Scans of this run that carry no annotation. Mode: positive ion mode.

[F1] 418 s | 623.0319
125.9623 Th / 5
269.9214 Th / 4
287.9335 Th / 4
289.9302 Th / 8
290.9154 Th / 5
291.9246 Th / 4
329.9453 Th / 4
331.9424 Th / 14
351.9503 Th / 10
353.9452 Th / 6
373.9564 Th / 4
393.9622 Th / 24
395.9575 Th / 5
411.9749 Th / 4
413.9702 Th / 17
415.9657 Th / 13
455.9818 Th / 21
457.9787 Th / 7
475.9897 Th / 26
477.9846 Th / 42
478.9803 Th / 5
540.0040 Th / 100
541.0065 Th / 10
558.0147 Th / 31
559.0175 Th / 5
623.0317 Th / 94

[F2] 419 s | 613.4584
148.0596 Th / 2
171.0384 Th / 2
180.0519 Th / 1
211.1277 Th / 1
215.1179 Th / 1
216.1293 Th / 2
245.1378 Th / 1
255.2148 Th / 4
256.2206 Th / 1
283.1883 Th / 2
283.2487 Th / 8
284.2516 Th / 2
311.2857 Th / 2
458.1480 Th / 1
611.4337 Th / 2
613.4597 Th / 100

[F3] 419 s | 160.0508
103.0194 Th / 4
105.0370 Th / 4
115.0223 Th / 18
117.0276 Th / 8
130.0365 Th / 100
131.0432 Th / 13
132.0515 Th / 24
142.0371 Th / 6
143.0457 Th / 26
144.0496 Th / 8
158.0372 Th / 4
160.0500 Th / 26

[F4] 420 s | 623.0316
125.9634 Th / 4
269.9213 Th / 5
289.9302 Th / 8
290.9134 Th / 4
291.9254 Th / 4
329.9481 Th / 4
331.9427 Th / 15
333.9391 Th / 5
351.9503 Th / 9
352.9346 Th / 4
353.9450 Th / 5
373.9561 Th / 4
393.9627 Th / 22
395.9604 Th / 4
413.9702 Th / 18
415.9654 Th / 14
455.9824 Th / 23
457.9781 Th / 6
475.9886 Th / 23
477.9844 Th / 40
478.9856 Th / 4
540.0035 Th / 100
541.0067 Th / 10
558.0160 Th / 31
623.0312 Th / 83

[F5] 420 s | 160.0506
115.0241 Th / 16
117.0262 Th / 25
118.0325 Th / 3
130.0362 Th / 100
131.0416 Th / 10
132.0512 Th / 19
133.0232 Th / 4
142.0383 Th / 9
143.0446 Th / 21
144.0463 Th / 4
160.0502 Th / 31

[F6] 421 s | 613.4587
146.8906 Th / 1
215.1197 Th / 2
255.2155 Th / 8
256.2213 Th / 2
257.2256 Th / 1
283.1897 Th / 2
283.2482 Th / 14
284.1933 Th / 3
611.4163 Th / 2
611.9166 Th / 1
613.4580 Th / 100

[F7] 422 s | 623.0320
269.9224 Th / 4
287.9331 Th / 4
289.9300 Th / 9
290.9138 Th / 5
291.9262 Th / 4
311.9346 Th / 4
329.9459 Th / 4
331.9431 Th / 13
333.9362 Th / 4
351.9506 Th / 9
353.9458 Th / 5
373.9549 Th / 4
391.9666 Th / 4
393.9628 Th / 24
395.9584 Th / 4
413.9688 Th / 15
415.9660 Th / 15
455.9825 Th / 22
457.9785 Th / 6
475.9900 Th / 23
477.9854 Th / 37
478.9837 Th / 4
540.0038 Th / 100
541.0060 Th / 10
558.0152 Th / 32
623.0316 Th / 89

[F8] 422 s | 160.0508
103.0237 Th / 3
115.0235 Th / 28
116.0299 Th / 6
117.0258 Th / 18
130.0362 Th / 100
132.0527 Th / 28
133.0518 Th / 3
142.0376 Th / 8
143.0448 Th / 23
144.0568 Th / 4
160.0502 Th / 31

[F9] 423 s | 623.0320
269.9230 Th / 5
287.9343 Th / 4
289.9294 Th / 6
290.9147 Th / 5
291.9246 Th / 4
329.9468 Th / 5
331.9420 Th / 13
349.9546 Th / 4
351.9494 Th / 9
353.9459 Th / 5
373.9549 Th / 4
391.9685 Th / 4
393.9631 Th / 25
395.9592 Th / 5
413.9715 Th / 14
415.9663 Th / 14
455.9826 Th / 21
457.9782 Th / 5
475.9891 Th / 26
477.9854 Th / 39
540.0039 Th / 100
541.0063 Th / 10
558.0159 Th / 32
623.0319 Th / 85

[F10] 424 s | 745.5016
97.0687 Th / 2
105.0375 Th / 3
109.0678 Th / 3
122.0660 Th / 2
151.1224 Th / 2
176.9695 Th / 3
194.9814 Th / 100
195.9818 Th / 7
551.5011 Th / 19
552.5041 Th / 7
573.4855 Th / 5
574.4830 Th / 2
575.4926 Th / 2
603.5328 Th / 6
622.0277 Th / 7
685.4377 Th / 5
743.4797 Th / 2
745.5029 Th / 13

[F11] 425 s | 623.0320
125.9622 Th / 4
269.9216 Th / 5
287.9319 Th / 4
289.9287 Th / 6
290.9141 Th / 5
291.9254 Th / 4
311.9363 Th / 4
329.9477 Th / 5
331.9423 Th / 14
351.9509 Th / 10
353.9458 Th / 4
373.9554 Th / 5
391.9675 Th / 4
393.9628 Th / 23
395.9600 Th / 4
413.9704 Th / 16
415.9651 Th / 14
455.9818 Th / 20
457.9778 Th / 7
475.9891 Th / 23
477.9851 Th / 40
478.9820 Th / 4
540.0040 Th / 100
541.0070 Th / 10
558.0144 Th / 35
623.0321 Th / 86

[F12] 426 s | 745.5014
95.0535 Th / 3
176.9673 Th / 2
194.9813 Th / 100
195.9851 Th / 3
551.5030 Th / 15
552.5001 Th / 4
573.4796 Th / 4
603.5342 Th / 3
622.0246 Th / 7
685.4297 Th / 2
686.4277 Th / 2
745.4988 Th / 14

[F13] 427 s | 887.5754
299.2470 Th / 1
383.2107 Th / 1
627.3525 Th / 1
645.3459 Th / 8
646.3505 Th / 2
647.3472 Th / 1
885.5098 Th / 1
885.6334 Th / 1
887.5761 Th / 100

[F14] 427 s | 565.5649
171.1239 Th / 3
233.1096 Th / 3
245.0999 Th / 3
251.1049 Th / 3
281.2807 Th / 19
282.2657 Th / 88
283.2664 Th / 26
284.2779 Th / 12
299.2932 Th / 19
300.2963 Th / 3
309.3133 Th / 18
310.2985 Th / 100
311.3023 Th / 26
312.3102 Th / 8
327.3278 Th / 20
328.3293 Th / 5
360.1814 Th / 3
369.3360 Th / 3
523.4781 Th / 3
565.5671 Th / 6

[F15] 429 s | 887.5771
194.9832 Th / 1
300.2490 Th / 2
383.2176 Th / 2
645.3512 Th / 8
646.3510 Th / 3
685.4436 Th / 2
887.5767 Th / 100

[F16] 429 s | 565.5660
95.0521 Th / 3
109.0685 Th / 3
281.2829 Th / 19
282.2656 Th / 91
283.2672 Th / 29
284.2811 Th / 5
299.2922 Th / 16
300.2960 Th / 3
309.3152 Th / 17
310.2985 Th / 100
311.3000 Th / 29
312.3162 Th / 4
327.3233 Th / 22
328.3318 Th / 2
563.2561 Th / 2
563.3912 Th / 3
563.5039 Th / 2
565.5710 Th / 4

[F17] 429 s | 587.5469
199.1506 Th / 2
255.1060 Th / 2
255.2140 Th / 3
437.1866 Th / 4
475.9894 Th / 2
558.0150 Th / 12
585.4656 Th / 3
587.5464 Th / 100

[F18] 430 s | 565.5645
123.0121 Th / 2
209.0595 Th / 3
281.2806 Th / 14
282.2656 Th / 87
283.2686 Th / 20
284.2794 Th / 6
299.2928 Th / 19
300.2934 Th / 4
302.2927 Th / 2
309.3133 Th / 12
310.2981 Th / 100
311.3010 Th / 22
312.3070 Th / 5
327.3243 Th / 17
328.3285 Th / 5
563.2611 Th / 3
565.5662 Th / 6

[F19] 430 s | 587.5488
437.1877 Th / 3
438.1893 Th / 2
475.9882 Th / 1
558.0107 Th / 3
586.0464 Th / 3
587.5477 Th / 100

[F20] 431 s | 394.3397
134.0680 Th / 16
135.0710 Th / 2
322.2381 Th / 3
323.2488 Th / 4
324.2507 Th / 1
394.3391 Th / 100

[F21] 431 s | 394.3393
134.0679 Th / 18
135.0711 Th / 2
282.2078 Th / 1
322.2415 Th / 3
323.2469 Th / 4
324.2506 Th / 1
394.3391 Th / 100

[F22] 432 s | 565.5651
281.2798 Th / 12
282.2659 Th / 89
283.2690 Th / 20
284.2779 Th / 6
299.2915 Th / 19
300.2977 Th / 4
309.3140 Th / 11
310.2981 Th / 100
311.3026 Th / 20
312.3069 Th / 4
327.3274 Th / 20
328.3280 Th / 5
563.3880 Th / 2
565.5630 Th / 4

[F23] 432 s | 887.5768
524.4758 Th / 2
631.3309 Th / 4
645.3419 Th / 3
659.3630 Th / 2
887.5769 Th / 100

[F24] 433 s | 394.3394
134.0681 Th / 19
135.0728 Th / 2
322.2404 Th / 4
323.2489 Th / 4
324.2515 Th / 1
394.3390 Th / 100

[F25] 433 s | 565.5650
281.2812 Th / 15
282.2650 Th / 100
283.2677 Th / 25
284.2773 Th / 5
299.2909 Th / 21
300.2957 Th / 5
309.3158 Th / 16
310.2986 Th / 94
311.3010 Th / 23
312.3081 Th / 7
327.3257 Th / 14
328.3287 Th / 3
565.5651 Th / 4

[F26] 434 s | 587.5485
80.9108 Th / 1
190.8760 Th / 1
209.0521 Th / 1
437.1934 Th / 2
475.1724 Th / 1
558.0176 Th / 3
585.3065 Th / 1
585.4558 Th / 2
586.0445 Th / 2
587.5469 Th / 100

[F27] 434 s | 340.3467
95.0515 Th / 5
107.0525 Th / 10
109.0698 Th / 11
340.3467 Th / 100

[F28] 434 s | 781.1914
105.0379 Th / 9
122.0681 Th / 5
149.0188 Th / 4
184.0523 Th / 4
223.0454 Th / 8
225.0293 Th / 5
266.9850 Th / 4
281.0352 Th / 4
284.9953 Th / 5
285.9946 Th / 5
286.9916 Th / 4
299.0489 Th / 7
300.0496 Th / 6
301.0473 Th / 10
355.0595 Th / 22
356.0598 Th / 22
357.0612 Th / 17
358.0599 Th / 4
359.0179 Th / 6
360.0193 Th / 6
361.0162 Th / 9
371.0946 Th / 6
372.0934 Th / 4
373.0910 Th / 7
431.0812 Th / 7
551.3306 Th / 4
607.3860 Th / 4
781.1904 Th / 100

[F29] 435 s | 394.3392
134.0678 Th / 19
135.0715 Th / 3
322.2416 Th / 4
323.2484 Th / 4
324.2545 Th / 1
394.3390 Th / 100

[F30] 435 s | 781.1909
105.0368 Th / 7
122.0667 Th / 6
167.0301 Th / 4
184.0505 Th / 7
223.0454 Th / 8
225.0308 Th / 6
281.0391 Th / 5
284.9970 Th / 11
286.9908 Th / 4
299.0483 Th / 15
300.0481 Th / 7
301.0472 Th / 7
355.0609 Th / 20
356.0607 Th / 14
357.0580 Th / 22
358.0577 Th / 6
359.0180 Th / 12
360.0194 Th / 8
361.0179 Th / 9
371.0893 Th / 6
372.0933 Th / 5
373.0879 Th / 7
429.0819 Th / 4
430.0832 Th / 4
431.0810 Th / 9
551.3237 Th / 4
607.3920 Th / 4
781.1894 Th / 100

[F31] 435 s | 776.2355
149.0176 Th / 5
167.0317 Th / 6
223.0444 Th / 33
224.0436 Th / 8
225.0244 Th / 14
266.9837 Th / 6
281.0377 Th / 16
284.9963 Th / 25
285.9966 Th / 7
286.9928 Th / 6
297.0688 Th / 10
299.0486 Th / 50
300.0501 Th / 16
301.0475 Th / 7
341.0092 Th / 11
355.0592 Th / 100
356.0602 Th / 38
357.0580 Th / 24
359.0200 Th / 29
360.0171 Th / 10
361.0150 Th / 7
371.0916 Th / 33
372.0914 Th / 12
373.0791 Th / 9
415.0291 Th / 6
429.0833 Th / 24
430.0823 Th / 14
445.1136 Th / 8

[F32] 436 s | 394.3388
134.0679 Th / 20
135.0717 Th / 2
282.2102 Th / 1
322.2422 Th / 3
323.2484 Th / 3
324.2519 Th / 1
355.2390 Th / 1
394.3393 Th / 100

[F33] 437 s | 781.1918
105.0377 Th / 9
122.0657 Th / 15
167.0348 Th / 5
184.0503 Th / 11
223.0440 Th / 11
224.0433 Th / 5
225.0260 Th / 5
284.9960 Th / 6
286.9946 Th / 5
299.0508 Th / 13
300.0488 Th / 5
301.0471 Th / 9
355.0597 Th / 24
356.0614 Th / 23
357.0582 Th / 26
358.0591 Th / 8
359.0197 Th / 14
360.0210 Th / 8
361.0160 Th / 9
371.0930 Th / 6
373.0939 Th / 5
429.0815 Th / 7
430.0798 Th / 6
431.0818 Th / 6
495.2599 Th / 6
551.3307 Th / 8
607.3878 Th / 10
781.1900 Th / 100

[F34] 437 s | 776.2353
149.0190 Th / 8
167.0319 Th / 8
223.0438 Th / 35
224.0454 Th / 8
225.0222 Th / 11
239.0774 Th / 6
266.9812 Th / 6
281.0361 Th / 15
284.9949 Th / 28
297.0673 Th / 7
298.0675 Th / 6
299.0505 Th / 50
300.0508 Th / 10
301.0440 Th / 8
341.0070 Th / 5
355.0605 Th / 100
356.0604 Th / 34
357.0585 Th / 26
359.0201 Th / 38
360.0194 Th / 12
371.0920 Th / 33
372.0911 Th / 11
373.0852 Th / 9
429.0811 Th / 22
430.0828 Th / 7
431.0801 Th / 6
445.1122 Th / 8
603.5403 Th / 8

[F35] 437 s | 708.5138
194.9849 Th / 5
311.2807 Th / 6
405.3473 Th / 6
439.1940 Th / 12
495.2650 Th / 84
496.2645 Th / 27
497.2676 Th / 7
537.4922 Th / 6
551.3279 Th / 100
552.3313 Th / 53
553.3406 Th / 9
607.3909 Th / 81
608.3951 Th / 46
609.3900 Th / 7
663.4549 Th / 56
664.4537 Th / 27
665.4551 Th / 11
705.2127 Th / 24
706.2155 Th / 25
706.3637 Th / 9
706.5774 Th / 5

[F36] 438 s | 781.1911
105.0374 Th / 12
122.0665 Th / 21
184.0508 Th / 14
223.0437 Th / 14
224.0446 Th / 6
225.0356 Th / 7
281.0365 Th / 7
284.9962 Th / 8
299.0481 Th / 15
300.0513 Th / 7
301.0444 Th / 11
341.0119 Th / 6
343.0100 Th / 6
355.0600 Th / 27
356.0604 Th / 19
357.0566 Th / 22
358.0573 Th / 10
359.0235 Th / 11
361.0178 Th / 11
371.0915 Th / 12
372.0903 Th / 9
430.0832 Th / 7
495.2631 Th / 8
551.3275 Th / 12
607.3904 Th / 13
608.3930 Th / 8
663.4500 Th / 8
781.1921 Th / 100

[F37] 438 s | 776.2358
73.0080 Th / 7
149.0165 Th / 5
167.0315 Th / 7
223.0429 Th / 33
225.0255 Th / 12
239.0759 Th / 7
266.9883 Th / 7
281.0396 Th / 9
282.0362 Th / 6
284.9950 Th / 27
285.9980 Th / 5
297.0725 Th / 9
299.0504 Th / 44
300.0511 Th / 12
301.0509 Th / 6
355.0609 Th / 100
356.0616 Th / 25
357.0587 Th / 23
358.0556 Th / 7
359.0205 Th / 39
360.0217 Th / 13
361.0157 Th / 10
371.0923 Th / 27
372.0923 Th / 11
373.0806 Th / 5
429.0822 Th / 22
430.0816 Th / 9
603.5326 Th / 12

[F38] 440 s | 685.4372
311.2821 Th / 1
685.4372 Th / 100

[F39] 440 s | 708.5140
357.0552 Th / 7
383.1385 Th / 5
437.1852 Th / 5
439.1998 Th / 21
440.1963 Th / 9
495.2639 Th / 66
496.2665 Th / 40
497.2687 Th / 10
537.4863 Th / 12
551.3294 Th / 100
552.3305 Th / 46
553.3331 Th / 13
607.3940 Th / 84
608.3930 Th / 48
609.3956 Th / 8
663.4526 Th / 63
664.4572 Th / 30
665.4613 Th / 11
705.2124 Th / 5
705.3893 Th / 8
705.4867 Th / 6
706.2120 Th / 12
706.3687 Th / 5

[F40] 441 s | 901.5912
299.2450 Th / 2
538.4831 Th / 2
618.3195 Th / 1
645.3469 Th / 6
646.3437 Th / 2
659.3581 Th / 3
673.3770 Th / 1
901.5909 Th / 100

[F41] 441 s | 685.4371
685.4370 Th / 100

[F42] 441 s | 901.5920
194.9796 Th / 1
299.2466 Th / 2
300.2491 Th / 1
538.4820 Th / 1
617.3127 Th / 1
631.3327 Th / 2
645.3478 Th / 6
646.3528 Th / 3
659.3652 Th / 3
901.5914 Th / 100

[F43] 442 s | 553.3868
85.0656 Th / 14
95.0506 Th / 17
97.0671 Th / 8
109.0700 Th / 14
123.0834 Th / 7
136.0471 Th / 6
211.1223 Th / 6
229.1340 Th / 8
230.1410 Th / 7
271.2114 Th / 11
277.1233 Th / 6
285.2253 Th / 6
299.2440 Th / 85
300.2492 Th / 12
313.1681 Th / 100
313.2619 Th / 59
314.1727 Th / 28
314.2648 Th / 18
315.1646 Th / 14
326.1946 Th / 11
341.2952 Th / 10
537.4873 Th / 42
550.5585 Th / 10
550.6282 Th / 87
551.2725 Th / 6
551.4979 Th / 19
551.6285 Th / 33
553.3899 Th / 41

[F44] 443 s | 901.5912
190.8815 Th / 1
299.2443 Th / 2
300.2451 Th / 1
301.2509 Th / 1
314.2624 Th / 1
355.0572 Th / 1
538.4908 Th / 1
617.3160 Th / 1
618.3176 Th / 1
645.3440 Th / 4
646.3552 Th / 3
647.3481 Th / 1
659.3633 Th / 3
660.3676 Th / 1
687.3954 Th / 1
901.5914 Th / 100

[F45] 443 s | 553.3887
71.0462 Th / 11
95.0506 Th / 8
97.0667 Th / 7
109.0692 Th / 10
111.0851 Th / 10
123.0857 Th / 17
229.1349 Th / 31
245.0948 Th / 10
271.2115 Th / 21
283.2494 Th / 11
285.2285 Th / 12
299.2457 Th / 100
300.2499 Th / 12
313.1682 Th / 93
313.2613 Th / 61
314.1727 Th / 18
314.2656 Th / 11
326.1948 Th / 11
327.2839 Th / 8
341.2923 Th / 25
342.2929 Th / 10
537.4858 Th / 34
538.4888 Th / 8
550.5523 Th / 9
550.6265 Th / 63
551.5033 Th / 9
551.6318 Th / 45
553.3862 Th / 43

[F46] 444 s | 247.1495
83.0231 Th / 4
107.0288 Th / 8
120.0501 Th / 13
124.0572 Th / 100
125.0591 Th / 7
148.0604 Th / 28
153.0401 Th / 3
154.0483 Th / 5
165.0886 Th / 10

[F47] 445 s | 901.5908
194.9809 Th / 2
569.3708 Th / 2
645.3435 Th / 7
659.3735 Th / 3
901.5891 Th / 100

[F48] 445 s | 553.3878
71.0465 Th / 5
80.9098 Th / 10
85.0633 Th / 9
95.0522 Th / 11
109.0692 Th / 12
120.0495 Th / 7
229.1379 Th / 23
245.0932 Th / 5
263.1848 Th / 8
271.2121 Th / 8
283.2508 Th / 6
285.2329 Th / 6
298.3350 Th / 6
299.2431 Th / 26
300.2477 Th / 8
313.1697 Th / 48
313.2611 Th / 26
314.1681 Th / 7
326.1995 Th / 12
341.2965 Th / 8
360.1844 Th / 12
537.4801 Th / 10
550.6286 Th / 100
551.3562 Th / 9
551.4982 Th / 13
551.5491 Th / 8
551.6309 Th / 33
553.3909 Th / 23

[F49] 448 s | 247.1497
83.0245 Th / 4
107.0286 Th / 13
120.0502 Th / 10
124.0572 Th / 100
125.0614 Th / 5
148.0608 Th / 36
154.0492 Th / 5
165.0888 Th / 7
189.0926 Th / 3

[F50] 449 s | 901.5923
645.3474 Th / 6
659.3606 Th / 4
901.5906 Th / 100

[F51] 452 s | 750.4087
194.9809 Th / 4
509.4621 Th / 2
693.3499 Th / 3
695.3438 Th / 3
709.3813 Th / 100
710.3870 Th / 55
711.3817 Th / 50
712.3863 Th / 23
713.3875 Th / 4

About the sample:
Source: Staphylococcus sp.
Instrument: impact HD
Extract: SPE HLB, 100% MeOH elution
Medium: TSB
Material: culture extract of skin isolate
Setting: human skin isolate
Study: Human Skin Microbiome Isolates
